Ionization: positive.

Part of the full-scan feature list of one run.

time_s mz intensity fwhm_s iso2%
974 537.518 3.4e1 10 -
974 677.676 3.2e1 3 -
974 523.496 2.5e1 14 -
974 734.722 2.4e1 5 -
974 540.346 2.3e1 4 -
974 699.654 2.2e1 9 -
974 578.562 8.1e1 33 -
974 692.695 4.5e1 11 -
974 614.558 4.5e1 8 -
974 526.525 4.5e1 12 -
974 510.499 4.3e1 7 -
974 659.627 3.3e1 9 -
974 667.699 3.0e1 4 -
974 657.609 2.9e1 19 -
974 158.968 2.2e1 9 -
974 547.492 2.1e1 9 -
974 701.661 2.1e1 3 -
974 669.605 2.0e1 4 -
974 500.519 2.0e1 3 -
975 702.684 4.2e1 13 -
975 670.625 3.4e1 5 -
975 158.965 3.0e1 4 -
975 541.562 2.0e1 4 -
975 226.952 3.8e1 16 -
975 542.555 3.8e1 10 -
975 684.646 2.8e1 5 -
975 561.515 2.6e1 7 -
975 746.758 2.2e1 5 -
976 674.654 4.7e1 25 -
976 678.687 4.6e1 8 -
976 600.555 3.9e1 5 -
976 525.518 3.3e1 9 -
976 496.483 3.1e1 12 -
976 720.718 2.8e1 9 -
976 103.957 2.8e1 43 -
976 742.716 2.3e1 7 -
976 515.364 2.2e1 5 -
976 813.514 2.0e1 4 -
976 631.587 4.3e1 17 -
976 563.519 3.8e1 5 -
